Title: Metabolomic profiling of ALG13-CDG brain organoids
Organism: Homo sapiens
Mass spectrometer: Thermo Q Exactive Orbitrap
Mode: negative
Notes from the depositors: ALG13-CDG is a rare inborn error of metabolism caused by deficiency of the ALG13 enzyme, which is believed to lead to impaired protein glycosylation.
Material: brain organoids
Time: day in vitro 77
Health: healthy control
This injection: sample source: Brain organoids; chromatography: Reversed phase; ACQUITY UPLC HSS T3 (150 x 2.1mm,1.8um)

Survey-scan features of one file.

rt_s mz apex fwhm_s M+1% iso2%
1820 406.296 5.7e5 15 - -
1820 114.092 2.3e6 18 - -
1820 416.301 1.9e6 20 24 -
1821 428.349 4.5e6 11 22 -
1821 368.328 2.2e6 11 23 -
1821 196.171 2.1e6 16 12 -
1822 468.381 7.4e5 11 - -
1822 481.401 5.6e5 18 33 -
1823 354.264 4.6e6 12 21 -
1823 408.359 6.4e5 12 26 -
1824 130.944 1.0e7 5 - -
1824 417.333 1.3e6 17 - -
1824 397.307 1.3e6 21 - -
1826 415.354 1.5e6 27 26 -
1828 415.317 1.3e7 22 23 3
1828 427.318 5.6e6 14 27 4
1828 403.273 1.2e6 12 - -
1828 486.391 7.1e5 42 - -
1828 158.119 1.3e7 40 9 -
1828 227.213 7.5e6 14 13 -
1828 391.274 1.4e6 21 - -
1828 401.302 1.4e6 55 23 11
1828 304.228 1.2e6 14 24 -
1830 139.077 1.2e6 16 - -
1830 496.412 2.6e6 15 30 -
1831 413.374 4.9e6 12 26 3
1831 248.202 2.3e6 11 17 -
1831 240.233 7.9e5 11 17 -
1832 272.223 1.2e6 10 16 -
1833 335.270 1.2e6 12 21 -
1833 251.201 2.7e6 10 19 -
1834 463.318 3.4e6 13 26 6
1834 471.381 6.8e5 34 - -
1834 403.296 1.8e6 13 24 -
1834 501.355 8.6e5 16 28 -
1834 434.302 6.4e5 17 - -
1834 340.285 6.0e5 12 - -
1837 421.307 2.5e6 12 24 -
1837 426.370 5.5e5 42 - -
1838 409.343 8.6e5 34 - -
